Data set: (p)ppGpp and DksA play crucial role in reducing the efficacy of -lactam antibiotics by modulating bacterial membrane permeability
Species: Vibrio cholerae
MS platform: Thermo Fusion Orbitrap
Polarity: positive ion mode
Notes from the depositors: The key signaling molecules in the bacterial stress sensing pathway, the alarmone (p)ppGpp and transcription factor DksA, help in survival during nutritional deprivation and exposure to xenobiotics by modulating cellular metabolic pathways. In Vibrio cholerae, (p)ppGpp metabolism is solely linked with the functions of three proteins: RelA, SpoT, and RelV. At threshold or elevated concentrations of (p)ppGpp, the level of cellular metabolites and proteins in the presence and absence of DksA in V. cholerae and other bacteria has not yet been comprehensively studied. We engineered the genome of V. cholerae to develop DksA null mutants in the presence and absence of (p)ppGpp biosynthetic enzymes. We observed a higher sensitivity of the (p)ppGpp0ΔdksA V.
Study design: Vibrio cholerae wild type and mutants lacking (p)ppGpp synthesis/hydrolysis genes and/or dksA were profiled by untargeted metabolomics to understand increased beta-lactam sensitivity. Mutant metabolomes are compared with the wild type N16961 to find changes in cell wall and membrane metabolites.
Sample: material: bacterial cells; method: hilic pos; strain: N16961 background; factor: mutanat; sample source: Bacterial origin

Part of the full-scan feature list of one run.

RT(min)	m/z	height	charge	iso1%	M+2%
8.41	163.1329	5.6e4	-	-	-
8.41	89.1075	4.1e4	-	-	-
8.41	174.8960	3.5e4	-	-	-
8.41	116.0707	1.4e4	-	-	-
8.41	334.7903	7.6e3	-	-	-
8.41	378.6751	7.4e3	-	-	-
8.41	236.8315	6.5e3	-	-	-
8.41	510.6767	5.9e3	-	-	-
8.41	482.4051	5.3e3	-	-	-
8.44	149.0234	3.1e4	-	-	-
8.44	344.7431	9.9e3	-	-	-
8.44	468.6789	5.4e3	-	-	-
8.47	416.9153	6.2e3	-	-	-
8.50	310.7639	1.6e4	-	-	-
8.50	214.8499	9.2e3	-	-	-
8.50	484.2543	7.1e3	-	-	-
8.50	145.1336	6.2e3	-	-	-
8.50	356.9131	6.0e3	-	-	-
8.50	354.9158	5.9e3	-	-	-
8.53	130.0863	5.0e4	1	8	-
8.53	102.0915	4.0e4	-	-	-
8.53	99.0918	1.2e4	-	-	-
8.53	128.0707	1.2e4	-	-	-
8.53	280.9833	1.1e4	-	-	-
8.53	223.0246	5.4e3	-	-	-
8.56	84.0809	2.6e4	-	-	-
8.56	296.9572	9.5e3	-	-	-
8.56	255.2431	7.7e3	-	-	-
8.56	195.1226	7.7e3	-	-	-
8.56	189.1598	7.4e3	-	-	-
8.56	176.0932	6.0e3	-	-	-
8.56	265.0093	5.3e3	-	-	-
8.59	191.1390	2.5e4	-	-	-
8.59	70.0653	1.2e4	-	-	-
8.59	263.2490	8.8e3	-	-	-
8.59	115.0867	8.3e3	-	-	-
8.62	130.0976	6.1e4	-	-	-
8.62	127.0979	2.8e4	-	-	-
8.62	213.0749	1.1e4	-	-	-
8.62	221.1384	7.7e3	-	-	-
8.62	213.2074	5.4e3	-	-	-
8.65	118.0864	1.8e4	-	-	-
8.65	112.0870	1.1e4	-	-	-
8.65	232.1656	5.8e3	-	-	-
8.65	146.0925	5.4e3	-	-	-
8.68	336.9489	8.8e3	-	-	-
8.68	251.9811	5.4e3	-	-	-
8.68	478.6316	5.3e3	-	-	-
8.71	276.2533	9.2e3	-	-	-
8.71	596.7034	5.7e3	-	-	-
8.77	558.5854	5.4e3	-	-	-
8.80	290.2771	7.2e3	-	-	-
8.80	226.1591	5.3e3	-	-	-
8.83	362.7144	8.7e3	-	-	-
8.88	286.7845	1.4e4	-	-	-
8.88	139.0503	9.8e3	-	-	-
8.91	302.7457	5.5e3	-	-	-
8.97	263.2492	8.5e3	-	-	-
9.00	269.2476	5.4e3	-	-	-
9.03	382.6989	1.4e4	-	-	-
9.03	175.1328	9.6e3	-	-	-
9.03	204.2264	5.7e3	-	-	-
9.12	420.6730	6.1e3	-	-	-
9.12	306.2720	6.0e3	-	-	-
9.12	508.6792	5.7e3	-	-	-
9.12	200.1839	5.5e3	-	-	-
9.15	297.2286	1.1e4	-	-	-
9.15	366.7307	7.8e3	-	-	-
9.15	306.2429	6.9e3	-	-	-
9.15	283.2129	6.4e3	-	-	-
9.18	384.6964	1.4e4	-	-	-
9.18	364.7330	9.7e3	-	-	-
9.21	212.8518	2.9e4	-	-	-
9.21	611.1846	6.5e3	-	-	-
9.24	83.0605	9.9e3	-	-	-
9.24	123.0918	7.1e3	-	-	-
9.24	125.1074	6.5e3	-	-	-
9.24	252.8627	5.5e3	-	-	-
9.24	340.6855	5.5e3	-	-	-
9.27	104.0788	6.7e3	-	-	-
9.33	584.6092	6.4e3	-	-	-
9.39	288.7820	7.5e3	-	-	-
9.39	376.7880	6.0e3	-	-	-
9.39	221.1536	5.9e3	-	-	-
9.42	324.7585	5.2e3	-	-	-
9.45	371.1014	5.6e3	-	-	-
9.47	178.8734	3.8e4	-	-	-
9.47	309.2466	6.5e3	-	-	-
9.50	286.2377	7.1e3	-	-	-
9.50	86.0602	6.8e3	-	-	-
9.50	236.1574	5.3e3	-	-	-
9.53	195.1228	8.5e3	-	-	-
9.56	442.6550	6.7e3	-	-	-
9.56	466.6815	5.7e3	-	-	-
9.59	186.1601	7.1e3	-	-	-
9.59	684.5654	5.5e3	-	-	-
9.62	137.0459	1.3e4	-	-	-
9.62	360.7171	9.3e3	-	-	-
9.68	277.2653	2.3e4	-	-	-
9.68	274.2459	5.2e3	-	-	-
